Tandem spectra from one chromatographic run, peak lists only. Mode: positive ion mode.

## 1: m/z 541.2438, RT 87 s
mz: [541.2471, 246.0961, 311.1065, 295.1540, 116.0696, 339.0978, 212.0754, 295.1124, 182.0732, 197.0219, 360.1348, 312.1074, 466.1363, 287.1188]
intensity: [100, 10, 4, 4, 4, 3, 3, 3, 2, 2, 2, 2, 2, 2]

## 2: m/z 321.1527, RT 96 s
mz: [303.1407, 321.1518, 304.1525, 123.0839, 159.0924, 263.1309, 107.0493, 261.1530, 130.0644, 171.1040, 319.1507, 170.0610, 109.0643, 136.0738, 151.0761, 319.1839, 72.0822, 188.0732]
intensity: [100, 36, 15, 11, 8, 7, 7, 6, 6, 6, 6, 5, 5, 5, 5, 5, 5, 5]

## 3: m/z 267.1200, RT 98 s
mz: [120.0807, 103.0538, 121.0843, 123.0807, 209.0783, 267.1190, 221.1152, 195.1158, 109.0630, 179.1078, 265.1408, 81.0694, 119.0865, 110.0715, 91.0555, 121.0676, 107.0849, 123.0429]
intensity: [100, 27, 10, 7, 7, 7, 5, 4, 4, 3, 3, 3, 3, 2, 2, 2, 2, 2]

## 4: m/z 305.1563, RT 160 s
mz: [305.1576, 175.1197, 97.0657, 249.1071, 123.0786, 179.0590, 84.0805, 151.0724, 157.0144, 86.0957, 153.0517, 121.1039, 188.0732]
intensity: [100, 12, 6, 6, 6, 5, 5, 5, 5, 4, 4, 4, 4]

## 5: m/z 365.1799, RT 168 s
mz: [347.1678, 365.1772, 348.1718, 135.0465, 363.1619, 309.1689, 187.1425, 137.0959, 197.0982, 130.0852, 223.0988, 123.0817, 162.0985, 249.1067, 255.1174, 171.0293, 223.9866, 195.1017]
intensity: [100, 47, 13, 9, 7, 6, 5, 5, 4, 4, 4, 4, 4, 4, 4, 3, 3, 3]

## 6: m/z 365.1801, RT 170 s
mz: [347.1671, 365.1796, 348.1720, 363.1753, 157.1348, 130.0855, 349.1740, 123.0806, 84.0425, 209.0828, 131.0024, 304.1750, 159.1148, 175.1094, 305.1349, 309.1311, 123.0412, 307.1495]
intensity: [100, 55, 12, 7, 6, 6, 4, 4, 3, 3, 3, 3, 3, 3, 3, 3, 3, 3]

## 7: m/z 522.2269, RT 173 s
mz: [440.2549, 294.2169, 206.1156, 277.1909, 295.2167, 267.1202, 320.1990, 147.0439, 277.1366, 155.1178, 204.1009, 423.2329, 441.2531, 223.1420, 253.1306, 130.0840, 278.2000, 116.0708]
intensity: [100, 88, 82, 48, 32, 25, 24, 23, 13, 13, 12, 12, 11, 11, 11, 10, 10, 9]

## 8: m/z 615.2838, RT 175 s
mz: [615.2838, 484.6936, 263.1370, 312.1512, 307.1220, 314.0853]
intensity: [100, 2, 2, 2, 2, 2]

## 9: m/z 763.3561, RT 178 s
mz: [763.3591, 501.1599, 315.1805]
intensity: [100, 1, 1]

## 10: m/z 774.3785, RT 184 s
mz: [774.3759, 257.1245, 110.0709, 204.0839, 627.3150, 655.3228, 673.3318, 285.1399, 656.3280, 588.2890, 203.1036, 747.3867, 756.3590, 387.6959, 675.3062, 730.3505, 584.6414, 243.1360]
intensity: [100, 14, 11, 10, 7, 7, 5, 5, 5, 4, 4, 4, 4, 4, 4, 3, 3, 3]

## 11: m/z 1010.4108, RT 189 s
mz: [213.1237, 798.2964, 410.1766, 780.2855, 799.2971, 762.2754, 438.1690, 214.1265, 382.1809, 618.2326, 572.2273, 600.2248, 734.2805, 781.2803, 325.0843, 650.2836, 800.2985, 346.1741]
intensity: [100, 53, 35, 26, 23, 23, 15, 14, 14, 12, 12, 11, 11, 10, 8, 8, 8, 8]

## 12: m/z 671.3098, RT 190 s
mz: [671.3080, 669.2872, 501.2336, 197.1308, 287.1021, 213.1206, 299.1682, 353.2010, 283.1175, 409.1848, 223.0982, 144.1039, 175.1011, 138.0539, 332.1603, 519.2538, 549.2271, 301.0832]
intensity: [100, 2, 2, 2, 2, 1, 1, 1, 1, 1, 1, 1, 1, 1, 1, 1, 1, 1]

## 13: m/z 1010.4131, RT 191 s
mz: [213.1232, 798.2957, 410.1742, 799.2986, 762.2710, 382.1775, 780.2830, 600.2213, 438.1702, 618.2362, 214.1257, 800.2978, 325.0841, 744.2581, 411.1792, 734.2862, 297.0948, 650.2833]
intensity: [100, 43, 34, 22, 21, 17, 16, 15, 14, 12, 11, 9, 9, 9, 9, 9, 8, 8]

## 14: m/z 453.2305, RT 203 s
mz: [453.2299, 435.2194, 436.2233, 130.0649, 257.0922, 451.2113, 175.0858, 129.1016, 120.0798, 366.1446, 157.0755, 136.0748, 159.0922, 132.0447, 239.0798, 116.0709, 201.0997, 84.0796]
intensity: [100, 78, 17, 12, 9, 8, 7, 6, 6, 6, 5, 4, 4, 4, 3, 3, 3, 2]

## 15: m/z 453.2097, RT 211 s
mz: [451.2143, 393.2091, 453.2160, 394.2130]
intensity: [100, 30, 7, 6]

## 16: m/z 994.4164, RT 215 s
mz: [213.1227, 782.3018, 214.1255, 746.2794, 783.3070, 669.2167, 394.1796, 489.1536, 764.2903, 958.3932, 326.2068, 602.2371, 747.2814, 651.2053, 633.1950, 116.0701, 281.0933, 127.0386]
intensity: [100, 12, 11, 8, 5, 4, 4, 4, 3, 3, 3, 3, 3, 3, 3, 2, 2, 2]

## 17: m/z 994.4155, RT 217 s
mz: [213.1226, 782.2991, 214.1263, 746.2755, 783.3032, 394.1792, 489.1527, 669.2151, 633.1936, 747.2800, 309.0892, 602.2365, 958.3954, 764.2908, 651.2029, 326.2062, 173.0438, 634.2936]
intensity: [100, 12, 11, 7, 6, 4, 4, 4, 3, 3, 3, 3, 3, 3, 3, 3, 3, 2]

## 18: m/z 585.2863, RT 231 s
mz: [583.2917, 585.2906, 525.2873, 213.1223, 526.2920, 133.0852]
intensity: [100, 15, 10, 6, 2, 1]

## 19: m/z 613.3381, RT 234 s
mz: [613.3392, 613.6683, 613.7571]
intensity: [100, 2, 1]

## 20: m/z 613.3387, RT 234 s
mz: [613.3394, 613.6685, 613.7579]
intensity: [100, 2, 1]

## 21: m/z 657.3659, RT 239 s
mz: [657.3663, 657.7079, 657.7986]
intensity: [100, 2, 1]

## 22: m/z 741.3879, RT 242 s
mz: [741.3879, 741.7513]
intensity: [100, 1]

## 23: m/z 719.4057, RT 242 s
mz: [717.3667, 133.0856, 89.0595, 177.1119, 155.0701, 87.0449, 99.0438, 111.0438, 173.0807, 359.1825, 131.0690, 175.0951, 199.0957]
intensity: [100, 9, 6, 4, 3, 2, 2, 1, 1, 1, 1, 1, 1]

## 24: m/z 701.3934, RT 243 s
mz: [701.3937, 698.3660]
intensity: [100, 1]

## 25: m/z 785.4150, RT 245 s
mz: [785.4156, 785.7886]
intensity: [100, 1]

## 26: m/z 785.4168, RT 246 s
mz: [785.4171]
intensity: [100]

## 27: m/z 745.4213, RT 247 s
mz: [745.4222, 742.3937]
intensity: [100, 1]

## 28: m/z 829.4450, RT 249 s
mz: [829.4447]
intensity: [100]

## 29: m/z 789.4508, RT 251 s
mz: [789.4510, 786.4230]
intensity: [100, 1]

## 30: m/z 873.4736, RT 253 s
mz: [873.4735, 133.0871]
intensity: [100, 1]

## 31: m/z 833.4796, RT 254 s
mz: [833.4799, 830.4516, 831.4547]
intensity: [100, 1, 1]

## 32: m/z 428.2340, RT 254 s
mz: [428.2341, 425.7278, 425.2252, 89.0607, 133.0869, 426.2244, 177.1134, 277.0989, 233.0713, 251.0823, 403.2131, 207.0563, 196.0874, 426.7251, 403.7155, 218.1003, 144.0791, 321.1270]
intensity: [100, 8, 7, 6, 5, 3, 3, 3, 2, 2, 1, 1, 1, 1, 1, 1, 1, 1]

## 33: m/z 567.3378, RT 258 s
mz: [133.0876, 89.0613, 177.1142, 155.0724, 87.0457, 111.0456, 213.1262, 195.1255, 137.0616, 243.1260, 199.0990, 287.1531, 95.0507, 113.0611, 239.1527, 131.0722, 564.2988, 331.1795]
intensity: [100, 84, 31, 19, 19, 19, 17, 11, 11, 10, 10, 9, 9, 8, 8, 8, 8, 7]

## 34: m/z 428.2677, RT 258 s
mz: [89.0613, 133.0876, 102.0691, 73.0302, 177.1146, 80.0556, 124.0825, 87.0453, 111.0746, 90.0650, 131.0721, 146.0960, 155.1009, 134.0905, 155.0729, 115.0769, 107.0717, 178.1175]
intensity: [100, 75, 28, 26, 18, 17, 17, 13, 6, 5, 4, 4, 4, 3, 3, 3, 3, 3]

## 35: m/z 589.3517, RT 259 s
mz: [133.0879, 89.0613, 177.1146, 155.0726, 87.0458, 111.0456, 586.3132, 137.0619, 199.0993, 243.1264, 586.8145, 113.0614, 287.1531, 95.0511, 195.1253, 99.0454, 131.0724, 239.1526]
intensity: [100, 77, 29, 20, 19, 19, 13, 13, 11, 10, 10, 10, 9, 9, 9, 8, 8, 7]

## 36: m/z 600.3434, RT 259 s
mz: [437.2431, 133.0878, 393.2165, 89.0614, 349.1894, 481.2699, 305.1620, 261.1349, 217.1080, 525.2967, 177.1147, 438.2465, 155.0723, 111.0455, 87.0458, 394.2210, 173.0810, 243.1259]
intensity: [100, 95, 94, 82, 74, 70, 59, 55, 43, 32, 26, 21, 20, 19, 19, 18, 17, 16]

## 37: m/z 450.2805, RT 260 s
mz: [133.0879, 89.0613, 102.0691, 73.0300, 177.1148, 124.0824, 80.0560, 87.0457, 134.0913, 146.0955, 131.0719, 111.0748, 90.0646, 155.1013, 117.0926, 178.1175, 175.0988, 221.1415]
intensity: [100, 99, 36, 26, 25, 23, 17, 15, 7, 6, 5, 5, 5, 4, 3, 2, 2, 2]

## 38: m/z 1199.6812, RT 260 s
mz: [1199.6807, 608.3262, 608.8288, 133.0872, 177.1152, 609.3297]
intensity: [100, 2, 1, 1, 1, 1]

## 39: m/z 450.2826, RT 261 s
mz: [89.0614, 133.0879, 102.0693, 73.0302, 177.1148, 124.0827, 80.0564, 87.0456, 146.0959, 134.0913, 111.0753, 90.0649, 131.0728, 155.1014, 115.0770, 221.1425, 175.0999, 113.0606]
intensity: [100, 71, 25, 25, 20, 19, 15, 12, 6, 5, 4, 4, 3, 3, 3, 2, 2, 2]

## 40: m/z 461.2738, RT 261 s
mz: [133.0881, 89.0615, 177.1150, 144.0795, 221.1418, 166.0920, 134.0922, 102.0696, 87.0463, 131.0721, 435.2281, 317.1537, 178.1177, 124.0827, 331.1787, 393.2153, 375.2072, 199.0976]
intensity: [100, 93, 57, 22, 16, 9, 8, 8, 7, 7, 6, 6, 5, 5, 5, 5, 5, 5]

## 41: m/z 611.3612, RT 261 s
mz: [133.0881, 89.0615, 177.1150, 608.3272, 155.0728, 608.8287, 87.0458, 111.0460, 199.0996, 137.0619, 243.1267, 287.1536, 609.3293, 195.1257, 131.0726, 113.0618, 331.1815, 239.1532]
intensity: [100, 68, 30, 30, 20, 19, 15, 15, 12, 12, 10, 10, 10, 9, 8, 8, 8, 8]

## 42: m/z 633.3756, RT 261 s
mz: [630.3411, 630.8429, 133.0882, 631.3444, 89.0615, 177.1151, 631.8446, 155.0726, 437.2439, 87.0458, 608.3287, 111.0457, 393.2172, 243.1265, 305.1624, 481.2715, 287.1538, 375.2073]
intensity: [100, 61, 36, 30, 24, 12, 9, 6, 6, 6, 6, 5, 5, 4, 4, 4, 4, 4]

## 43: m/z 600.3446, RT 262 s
mz: [437.2438, 133.0880, 481.2713, 393.2172, 89.0617, 349.1897, 525.2975, 305.1627, 261.1347, 217.1075, 177.1147, 569.3237, 482.2745, 438.2483, 87.0452, 173.0811, 155.0729, 243.1253]
intensity: [100, 87, 85, 85, 70, 57, 52, 52, 42, 28, 25, 24, 22, 22, 19, 15, 15, 14]

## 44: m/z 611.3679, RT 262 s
mz: [133.0883, 89.0616, 177.1152, 87.0460, 155.0730, 111.0461, 137.0621, 608.3276, 199.1000, 243.1272, 131.0725, 239.1533, 287.1538, 113.0618, 134.0918, 195.1260, 331.1820, 95.0513]
intensity: [100, 76, 31, 18, 16, 15, 11, 11, 9, 8, 8, 8, 7, 7, 7, 7, 7, 6]

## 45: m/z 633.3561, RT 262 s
mz: [633.3507, 630.3421, 630.8439, 133.0882, 631.3451, 89.0617, 177.1153, 631.8453, 155.0727, 87.0461, 437.2455, 481.2730, 111.0463, 608.3297, 393.2171, 525.2996, 137.0625, 199.0995]
intensity: [100, 28, 17, 14, 9, 8, 4, 3, 2, 2, 2, 2, 2, 2, 1, 1, 1, 1]

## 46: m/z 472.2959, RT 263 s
mz: [133.0884, 89.0618, 102.0698, 177.1152, 124.0829, 73.0303, 80.0567, 87.0462, 134.0919, 146.0966, 90.0649, 155.1017, 111.0753, 131.0723, 221.1412, 178.1195, 469.2588, 117.0939]
intensity: [100, 95, 31, 26, 23, 19, 17, 11, 7, 6, 5, 5, 4, 4, 2, 2, 2, 2]

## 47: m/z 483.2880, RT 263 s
mz: [133.0884, 89.0616, 177.1153, 144.0796, 221.1427, 166.0927, 87.0465, 134.0918, 178.1189, 481.2716, 479.2552, 435.2277, 124.0828, 102.0697, 331.1791, 131.0723, 391.2010, 287.1517]
intensity: [100, 85, 60, 22, 14, 10, 7, 7, 7, 6, 6, 6, 6, 5, 5, 5, 5, 4]

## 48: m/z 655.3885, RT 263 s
mz: [652.3559, 133.0883, 652.8569, 89.0617, 653.3580, 177.1153, 155.0728, 653.8605, 87.0462, 111.0462, 331.1813, 287.1541, 375.2086, 243.1272, 137.0621, 199.1004, 131.0725, 437.2444]
intensity: [100, 72, 60, 43, 33, 22, 10, 10, 9, 9, 7, 7, 7, 7, 6, 6, 5, 5]

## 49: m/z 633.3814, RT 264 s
mz: [133.0885, 89.0618, 177.1156, 630.3434, 155.0733, 87.0462, 111.0462, 630.8451, 137.0624, 199.1004, 287.1550, 243.1275, 131.0727, 113.0620, 331.1820, 239.1539, 195.1264, 134.0919]
intensity: [100, 72, 32, 20, 16, 16, 14, 13, 12, 10, 9, 9, 8, 8, 8, 7, 7, 7]

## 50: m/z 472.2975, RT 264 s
mz: [89.0619, 133.0885, 102.0696, 73.0304, 177.1153, 124.0830, 80.0564, 87.0460, 345.1825, 134.0917, 146.0969, 155.1023, 90.0646, 131.0728, 469.2580, 470.2556, 111.0750, 344.1788]
intensity: [100, 98, 32, 25, 24, 23, 22, 15, 9, 7, 7, 7, 6, 5, 5, 4, 4, 4]

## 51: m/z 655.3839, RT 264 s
mz: [652.3570, 652.8582, 133.0886, 653.3597, 89.0616, 177.1154, 653.8602, 481.2727, 437.2455, 155.0731, 87.0461, 393.2179, 630.3433, 525.2993, 349.1909, 287.1551, 243.1275, 305.1637]
intensity: [100, 64, 38, 34, 25, 13, 10, 7, 6, 6, 5, 5, 5, 4, 4, 4, 4, 4]

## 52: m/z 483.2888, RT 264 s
mz: [133.0885, 89.0617, 177.1159, 144.0799, 221.1428, 166.0931, 124.0838, 87.0469, 481.2731, 134.0910, 479.2582, 131.0738, 180.1051, 345.1507, 102.0693, 393.2147, 178.1188, 375.2068]
intensity: [100, 85, 48, 21, 12, 8, 7, 7, 7, 7, 6, 6, 6, 5, 5, 5, 5, 5]

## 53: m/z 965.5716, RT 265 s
mz: [965.5712, 962.5476, 961.5402, 133.0892, 963.5476, 89.0615, 177.1151, 652.3540]
intensity: [100, 2, 1, 1, 1, 1, 1, 1]

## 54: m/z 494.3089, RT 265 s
mz: [133.0880, 89.0615, 102.0695, 177.1150, 124.0827, 73.0302, 80.0562, 87.0461, 146.0962, 155.1015, 134.0915, 90.0649, 131.0721, 111.0746, 115.0767, 175.0995, 221.1419, 117.0930]
intensity: [100, 92, 31, 27, 24, 19, 15, 13, 8, 7, 7, 6, 5, 5, 3, 3, 2, 2]

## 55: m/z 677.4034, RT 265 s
mz: [674.3682, 133.0881, 674.8692, 89.0615, 675.3704, 177.1149, 87.0460, 675.8715, 155.0725, 111.0460, 287.1538, 331.1807, 243.1261, 375.2085, 137.0620, 131.0725, 199.0998, 419.2347]
intensity: [100, 75, 62, 47, 33, 29, 11, 11, 11, 9, 9, 7, 7, 7, 6, 6, 6, 6]

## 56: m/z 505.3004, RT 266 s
mz: [133.0880, 89.0615, 177.1149, 144.0791, 221.1422, 166.0923, 87.0455, 178.1183, 134.0913, 131.0726, 331.1776, 479.2540, 287.1516, 435.2273, 102.0696, 124.0825, 349.1896, 90.0648]
intensity: [100, 78, 58, 30, 16, 12, 7, 7, 7, 6, 5, 5, 5, 5, 4, 4, 4, 4]

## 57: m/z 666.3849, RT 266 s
mz: [133.0880, 437.2437, 481.2707, 89.0615, 393.2164, 349.1894, 305.1623, 525.2982, 261.1353, 177.1146, 217.1080, 569.3251, 87.0459, 438.2471, 482.2741, 155.0729, 111.0456, 287.1532]
intensity: [100, 75, 71, 70, 64, 53, 49, 44, 37, 32, 25, 23, 15, 15, 14, 14, 14, 13]

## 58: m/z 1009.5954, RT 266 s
mz: [1009.5952, 133.0879, 1006.5673, 1005.5656]
intensity: [100, 1, 1, 1]

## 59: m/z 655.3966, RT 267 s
mz: [133.0887, 89.0619, 177.1159, 87.0462, 155.0735, 111.0463, 652.3579, 137.0624, 199.1006, 243.1284, 239.1541, 287.1555, 113.0622, 131.0729, 175.1001, 134.0920, 283.1814, 195.1272]
intensity: [100, 71, 34, 16, 13, 11, 11, 10, 8, 8, 7, 7, 7, 7, 7, 7, 7, 7]

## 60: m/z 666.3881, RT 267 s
mz: [133.0886, 437.2458, 481.2728, 89.0618, 393.2185, 525.3001, 349.1910, 305.1641, 261.1369, 177.1158, 569.3268, 217.1094, 482.2762, 438.2490, 87.0463, 526.3042, 613.3548, 111.0463]
intensity: [100, 92, 90, 73, 70, 67, 59, 52, 39, 34, 32, 22, 21, 20, 16, 16, 14, 13]

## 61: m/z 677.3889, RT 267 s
mz: [677.3795, 133.0887, 674.3708, 89.0618, 674.8726, 177.1158, 675.3743, 155.0733, 87.0459, 137.0625, 111.0463, 287.1552, 675.8743, 199.1002, 243.1274, 131.0728, 481.2728, 331.1818]
intensity: [100, 23, 23, 14, 14, 8, 7, 4, 3, 3, 3, 2, 2, 2, 2, 2, 2, 2]

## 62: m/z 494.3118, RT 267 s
mz: [89.0618, 133.0886, 102.0697, 177.1156, 184.0767, 124.0826, 80.0564, 73.0305, 87.0456, 492.2677, 155.1018, 481.2717, 111.0757, 131.0730, 393.2183, 146.0959, 90.0647, 437.2470]
intensity: [100, 90, 31, 30, 29, 25, 25, 20, 14, 8, 8, 6, 6, 5, 5, 5, 5, 5]

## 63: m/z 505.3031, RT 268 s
mz: [133.0887, 89.0618, 177.1155, 144.0798, 382.2687, 166.0934, 221.1489, 124.0835, 437.2423, 103.0414, 87.0459, 134.0912, 102.0694, 203.1459, 331.1778, 175.1513, 391.2049, 90.0650]
intensity: [100, 77, 45, 24, 21, 15, 14, 9, 7, 7, 7, 6, 6, 6, 5, 5, 5, 5]

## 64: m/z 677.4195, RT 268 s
mz: [133.0906, 89.0632, 177.1184, 674.3808, 87.0476, 155.0758, 111.0482, 674.8823, 137.0647, 131.0750, 199.1035, 243.1316, 287.1594, 134.0942, 331.1873, 175.1025, 113.0638, 195.1298]
intensity: [100, 65, 33, 16, 15, 13, 11, 10, 10, 9, 9, 8, 8, 8, 7, 7, 7, 7]

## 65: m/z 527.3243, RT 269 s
mz: [133.0908, 89.0631, 177.1183, 144.0821, 166.0963, 221.1463, 134.0942, 87.0475, 102.0713, 178.1217, 131.0747, 525.3068, 124.0850, 479.2630, 523.2931, 188.1096, 331.1860, 287.1567]
intensity: [100, 72, 57, 30, 15, 15, 7, 6, 5, 5, 5, 5, 4, 4, 4, 4, 4, 4]

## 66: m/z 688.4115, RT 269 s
mz: [133.0907, 481.2802, 437.2522, 525.3079, 89.0632, 393.2241, 349.1967, 305.1686, 177.1185, 569.3362, 261.1405, 482.2838, 217.1125, 613.3654, 438.2559, 87.0476, 526.3113, 287.1590]
intensity: [100, 89, 81, 69, 68, 61, 55, 47, 38, 36, 33, 20, 20, 18, 16, 15, 15, 13]

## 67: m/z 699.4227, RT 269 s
mz: [133.0906, 696.3953, 696.8970, 89.0633, 177.1184, 697.3978, 155.0758, 87.0475, 697.8994, 199.1034, 481.2816, 137.0646, 243.1314, 131.0752, 287.1593, 175.1028, 111.0485, 525.3068]
intensity: [100, 98, 70, 56, 40, 33, 14, 13, 10, 10, 9, 9, 9, 9, 9, 9, 8, 8]

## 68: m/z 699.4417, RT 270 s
mz: [133.0927, 89.0646, 177.1211, 696.4058, 696.9074, 155.0781, 87.0490, 697.4076, 111.0499, 137.0666, 199.1067, 287.1641, 331.1921, 131.0769, 243.1352, 113.0654, 175.1053, 239.1609]
intensity: [100, 62, 36, 31, 21, 14, 13, 12, 10, 10, 9, 8, 8, 8, 8, 7, 7, 7]

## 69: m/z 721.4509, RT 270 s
mz: [718.4198, 718.9215, 133.0926, 89.0644, 719.4232, 177.1211, 719.9226, 87.0489, 155.0778, 481.2877, 525.3163, 287.1642, 437.2589, 111.0499, 375.2210, 331.1927, 393.2305, 243.1352]
intensity: [100, 76, 71, 43, 37, 27, 13, 9, 8, 8, 7, 6, 6, 6, 6, 6, 5, 5]

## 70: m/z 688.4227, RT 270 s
mz: [133.0927, 481.2872, 89.0644, 525.3165, 437.2587, 393.2304, 569.3445, 349.2019, 305.1733, 177.1208, 261.1443, 613.3732, 526.3194, 87.0490, 482.2916, 217.1160, 287.1638, 438.2618]
intensity: [100, 85, 75, 73, 68, 57, 49, 46, 42, 37, 31, 23, 19, 19, 17, 14, 13, 13]

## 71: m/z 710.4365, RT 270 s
mz: [133.0926, 481.2873, 437.2589, 89.0646, 525.3162, 393.2299, 349.2016, 177.1211, 305.1733, 569.3439, 261.1444, 217.1160, 613.3735, 482.2914, 87.0491, 526.3195, 438.2615, 287.1630]
intensity: [100, 71, 65, 65, 59, 50, 45, 37, 37, 34, 28, 16, 16, 16, 15, 13, 12, 12]

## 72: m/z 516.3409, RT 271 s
mz: [133.0926, 89.0646, 177.1207, 102.0728, 124.0871, 73.0326, 80.0585, 87.0484, 437.2597, 481.2889, 146.1010, 155.1069, 393.2292, 251.0936, 277.1129, 233.0817, 321.1380, 221.1504]
intensity: [100, 83, 26, 25, 18, 17, 14, 13, 10, 10, 8, 8, 7, 6, 6, 6, 4, 4]

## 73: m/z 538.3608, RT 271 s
mz: [133.0939, 89.0655, 102.0740, 177.1228, 124.0883, 73.0335, 80.0599, 87.0497, 146.1023, 155.1089, 134.0977, 111.0792, 131.0781, 90.0690, 117.0979, 221.1518, 178.1266, 175.1071]
intensity: [100, 89, 34, 30, 26, 17, 17, 15, 9, 9, 7, 5, 4, 4, 4, 3, 3, 3]

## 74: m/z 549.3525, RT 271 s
mz: [133.0941, 89.0655, 177.1228, 144.0856, 221.1519, 166.1000, 134.0974, 87.0497, 178.1264, 188.1144, 131.0778, 124.0882, 102.0737, 331.1933, 375.2212, 435.2476, 523.3036, 199.1055]
intensity: [100, 73, 61, 34, 18, 16, 8, 7, 7, 6, 6, 6, 5, 4, 4, 4, 4, 4]

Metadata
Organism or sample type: Homo sapiens
Instrument: maXis
This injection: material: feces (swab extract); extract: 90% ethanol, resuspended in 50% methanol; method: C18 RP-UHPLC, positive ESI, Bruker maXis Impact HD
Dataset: feeding study
Keywords: human, fecal, swab wash test
